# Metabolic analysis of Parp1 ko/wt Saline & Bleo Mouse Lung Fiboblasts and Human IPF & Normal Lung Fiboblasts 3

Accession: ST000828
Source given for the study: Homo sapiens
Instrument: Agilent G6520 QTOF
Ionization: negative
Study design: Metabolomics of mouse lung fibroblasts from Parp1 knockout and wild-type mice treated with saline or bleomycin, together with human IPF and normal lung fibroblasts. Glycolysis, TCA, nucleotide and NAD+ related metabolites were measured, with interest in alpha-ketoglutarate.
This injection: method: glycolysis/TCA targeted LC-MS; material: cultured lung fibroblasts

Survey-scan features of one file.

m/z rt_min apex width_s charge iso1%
935.967 0.18 1.8e3 9 - -
785.977 0.25 4.0e3 8 - -
217.000 1.16 2.5e3 10 - -
136.891 1.41 2.2e3 101 - -
242.175 1.75 2.2e3 8 - -
428.872 1.76 2.3e3 6 - -
437.287 1.78 5.3e3 7 1 34
413.245 1.78 3.4e3 8 - -
464.850 1.78 2.7e3 5 - -
816.548 1.98 2.1e3 10 - -
413.248 2.00 5.3e3 31 1 28
566.380 2.00 2.8e3 31 - -
1062.017 2.00 2.0e3 29 1 29
671.266 2.00 1.8e3 9 1 57
464.848 2.01 8.7e3 7 1 11
468.842 2.01 4.4e3 7 1 10
462.851 2.01 3.4e3 9 - -
554.344 2.01 2.4e3 20 1 38
734.532 2.03 5.8e3 24 - -
316.907 2.03 4.7e3 29 - -
492.882 2.03 2.6e3 27 - -
542.337 2.03 2.1e3 26 1 39
566.377 2.03 2.0e3 10 - -
695.310 2.05 5.9e3 18 1 42
490.888 2.05 4.9e3 28 - -
283.202 2.05 2.7e3 29 - -
486.897 2.05 2.5e3 25 - -
465.319 2.05 1.9e3 32 - -
434.864 2.05 1.9e3 27 - -
318.903 2.06 6.4e3 28 1 12
432.866 2.06 6.4e3 26 - -
404.186 2.06 3.4e3 16 1 35
736.532 2.06 3.2e3 21 - -
828.574 2.06 2.9e3 31 1 55
91.022 2.06 1.9e3 36 - -
572.479 2.08 1.2e4 28 1 37
401.323 2.08 2.5e3 8 1 37
314.078 2.08 2.5e3 39 - -
794.551 2.08 2.2e3 32 - -
596.524 2.10 8.8e3 26 1 39
586.495 2.10 7.9e3 27 1 47
610.540 2.10 6.0e3 22 1 44
1030.012 2.10 4.7e3 41 - -
282.927 2.10 3.9e3 26 - -
816.562 2.10 3.6e3 30 - -
439.295 2.10 2.4e3 27 1 32
844.591 2.10 2.3e3 22 1 45
881.024 2.10 2.2e3 40 1 26
824.578 2.10 2.1e3 25 1 56
475.359 2.10 1.9e3 33 1 39
818.587 2.11 6.2e3 25 1 47
792.569 2.11 4.2e3 20 1 47
758.576 2.11 2.6e3 20 - -
778.578 2.11 2.5e3 27 - -
802.564 2.11 2.5e3 34 1 46
256.235 2.11 2.1e3 39 - -
838.568 2.11 1.8e3 31 1 51
430.869 2.13 1.3e4 29 - -
761.580 2.13 6.6e3 24 1 51
826.589 2.13 4.9e3 26 1 53
790.560 2.13 4.9e3 28 1 47
840.573 2.13 4.6e3 28 1 51
461.288 2.13 4.2e3 29 1 32
804.601 2.13 3.9e3 21 1 50
868.602 2.13 3.6e3 24 1 54
698.556 2.13 3.5e3 25 - -
866.589 2.13 3.5e3 26 - -
850.593 2.13 3.1e3 28 1 55
699.547 2.13 2.3e3 17 1 35
778.583 2.13 2.2e3 14 - -
387.276 2.13 2.1e3 18 1 34
687.546 2.13 1.8e3 14 1 51
59.014 2.15 1.6e4 35 - -
428.871 2.15 1.6e4 27 - -
852.608 2.15 6.7e3 26 1 50
488.892 2.15 5.3e3 28 1 17
703.549 2.15 2.7e3 17 - -
682.586 2.15 2.1e3 38 - -
449.345 2.15 2.1e3 24 - -
343.170 2.15 1.8e3 37 - -
280.931 2.16 3.8e3 30 - -
437.289 2.18 1.8e4 31 1 29
426.874 2.18 8.2e3 29 1 14
389.291 2.18 3.4e3 29 1 37
242.176 2.18 3.2e3 38 - -
285.221 2.18 1.9e3 26 - -
299.179 2.20 3.0e3 32 - -
417.321 2.20 2.0e3 28 - -
759.574 2.20 1.9e3 23 - -
303.232 2.21 3.1e3 28 1 29
401.325 2.21 2.9e3 31 - -
842.574 2.23 2.3e3 13 - -
550.517 2.23 2.3e3 24 - -
776.573 2.23 1.8e3 30 1 63
445.185 2.25 1.6e4 35 1 29
223.027 2.25 8.1e3 38 - -
463.304 2.25 2.9e3 29 - -
240.060 2.25 2.6e3 39 - -
940.004 2.25 2.5e3 8 - -
149.010 2.25 2.3e3 37 - -
